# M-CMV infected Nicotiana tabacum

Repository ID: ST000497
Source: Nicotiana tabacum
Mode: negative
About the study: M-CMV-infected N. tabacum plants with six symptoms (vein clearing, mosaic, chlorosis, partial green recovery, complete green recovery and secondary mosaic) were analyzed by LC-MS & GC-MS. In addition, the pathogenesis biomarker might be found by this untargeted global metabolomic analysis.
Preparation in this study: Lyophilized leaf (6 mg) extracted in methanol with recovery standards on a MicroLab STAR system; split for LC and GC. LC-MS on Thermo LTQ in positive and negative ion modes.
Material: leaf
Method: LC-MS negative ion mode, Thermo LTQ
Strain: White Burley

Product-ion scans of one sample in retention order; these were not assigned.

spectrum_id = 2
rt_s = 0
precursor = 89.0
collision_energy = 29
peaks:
- 88.7[100]
- 58.9[1]

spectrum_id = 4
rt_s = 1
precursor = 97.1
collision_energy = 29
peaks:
- 96.7[100]
- 52.7[3]

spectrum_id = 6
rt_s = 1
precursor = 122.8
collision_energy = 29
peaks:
- 122.8[100]
- 58.8[7]
- 103.6[7]
- 104.7[6]
- 93.8[5]
- 78.0[5]
- 77.2[3]
- 76.0[1]

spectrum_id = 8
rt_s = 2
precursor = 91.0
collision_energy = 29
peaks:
- 90.7[100]
- 88.7[2]
- 60.9[1]

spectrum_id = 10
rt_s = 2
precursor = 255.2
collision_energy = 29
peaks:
- 255.4[100]
- 237.0[41]
- 245.8[14]
- 238.0[12]
- 193.0[11]
- 240.7[9]
- 211.3[9]
- 232.0[9]
- 227.1[8]
- 236.0[8]
- 133.7[6]
- 195.1[5]
- 204.0[3]
- 140.9[2]
- 142.7[2]
- 155.8[2]

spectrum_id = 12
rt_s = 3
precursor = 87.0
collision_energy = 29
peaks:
- 86.7[100]
- 86.1[17]

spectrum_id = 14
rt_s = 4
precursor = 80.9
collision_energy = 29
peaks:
- 80.7[100]

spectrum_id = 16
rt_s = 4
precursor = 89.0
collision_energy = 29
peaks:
- 88.7[100]
- 58.9[1]

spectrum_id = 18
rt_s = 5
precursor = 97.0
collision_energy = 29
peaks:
- 96.8[100]
- 52.7[3]

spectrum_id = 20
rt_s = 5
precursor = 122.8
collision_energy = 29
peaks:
- 122.8[100]
- 77.9[10]
- 58.7[7]
- 104.8[6]
- 93.9[6]
- 102.9[4]
- 93.0[4]
- 102.0[2]
- 103.9[2]
- 108.0[1]

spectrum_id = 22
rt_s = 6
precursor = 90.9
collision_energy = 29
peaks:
- 90.8[100]
- 88.9[2]
- 70.9[1]
- 59.9[1]
- 72.9[1]

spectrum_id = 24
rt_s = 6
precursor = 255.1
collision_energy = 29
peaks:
- 255.3[100]
- 237.1[45]
- 238.5[19]
- 233.0[15]
- 240.9[14]
- 236.4[10]
- 210.0[10]
- 153.1[9]
- 193.0[8]
- 128.0[7]
- 242.5[7]
- 224.8[4]
- 192.0[4]
- 184.1[3]
- 142.9[3]
- 239.2[3]
- 210.9[2]
- 111.7[2]
- 222.0[2]
- 226.0[2]
- 156.0[2]
